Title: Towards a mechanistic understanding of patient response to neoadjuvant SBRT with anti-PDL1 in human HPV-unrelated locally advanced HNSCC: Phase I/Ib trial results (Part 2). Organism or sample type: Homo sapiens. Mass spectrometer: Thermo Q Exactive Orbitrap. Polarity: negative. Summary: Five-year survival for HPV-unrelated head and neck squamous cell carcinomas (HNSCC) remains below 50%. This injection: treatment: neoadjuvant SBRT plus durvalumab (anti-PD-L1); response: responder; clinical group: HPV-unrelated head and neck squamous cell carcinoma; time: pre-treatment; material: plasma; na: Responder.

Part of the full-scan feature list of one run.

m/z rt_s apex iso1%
260.045 53 2.5e4 -
219.013 53 2.3e4 -
132.899 53 2.3e4 -
310.979 53 2.2e4 -
184.967 53 2.0e4 -
304.039 53 1.9e4 -
786.777 53 1.8e4 -
103.002 53 1.6e4 -
214.069 53 1.6e4 -
263.048 53 1.3e4 -
82.016 53 1.3e4 -
142.974 53 9.5e3 -
261.051 53 3.2e4 -
152.022 53 2.9e4 -
740.708 53 2.8e4 -
165.031 53 1.4e4 -
167.031 53 1.2e5 -
232.050 53 1.7e4 -
112.002 53 1.4e4 -
115.002 53 9.4e3 -
117.003 53 9.3e3 -
225.074 54 5.3e4 -
158.892 54 5.0e4 -
765.839 54 3.6e4 -
90.970 54 3.1e4 -
81.033 54 2.8e4 -
209.079 54 2.6e4 -
860.826 54 1.6e4 -
762.690 54 1.5e4 -
116.948 54 1.4e4 -
111.055 54 1.1e4 -
227.201 54 8.3e3 -
165.055 54 7.6e3 -
159.893 54 9.4e4 -
697.748 54 9.2e4 -
472.886 54 7.3e4 -
692.703 54 5.7e4 -
656.726 54 5.5e4 -
164.894 54 5.3e4 -
838.844 54 5.0e4 -
674.737 54 4.5e4 -
650.711 54 4.3e4 -
718.729 54 4.2e4 -
293.943 54 4.0e4 -
754.703 54 2.5e4 -
848.753 54 2.5e4 -
185.081 54 2.4e4 -
724.776 54 2.3e4 -
694.700 54 2.3e4 -
303.952 54 1.9e4 -
131.035 54 1.6e4 -
76.968 54 1.6e4 -
816.861 54 1.5e4 -
714.685 54 1.4e4 -
203.947 54 1.4e4 -
780.727 54 1.3e4 -
173.081 54 1.2e4 -
787.820 54 1.1e4 -
178.948 54 9.8e3 -
123.030 54 9.7e3 -
144.055 54 9.2e3 -
117.029 54 9.1e3 -
141.065 54 8.4e3 -
161.893 54 5.1e4 -
671.724 54 3.3e4 -
184.863 54 2.2e4 -
752.680 54 1.8e4 -
133.039 54 1.6e4 -
695.768 54 1.5e4 -
98.954 54 1.4e4 -
137.045 54 8.9e3 -
166.896 55 5.0e4 -
748.737 55 4.8e4 16
126.943 55 3.2e4 -
188.905 55 3.0e4 -
716.747 55 2.9e4 -
718.700 55 2.1e4 -
159.065 55 2.0e4 -
290.945 55 1.2e4 -
173.056 55 1.2e4 -
95.979 55 1.1e4 -
712.716 55 9.2e3 -
162.892 55 1.2e5 -
826.772 55 7.9e4 24
156.894 55 7.6e4 -
732.722 55 5.7e4 15
764.796 55 4.4e4 -
764.733 55 3.7e4 -
261.942 55 2.3e4 -
698.749 55 1.8e4 -
121.998 55 1.5e4 -
145.086 55 1.5e4 -
84.021 55 1.1e4 -
201.076 55 8.0e3 -
712.741 55 8.0e3 -
694.766 56 9.7e4 -
160.892 56 8.6e4 -
113.060 56 1.6e4 -
170.056 56 1.2e4 -
105.959 56 9.2e3 -
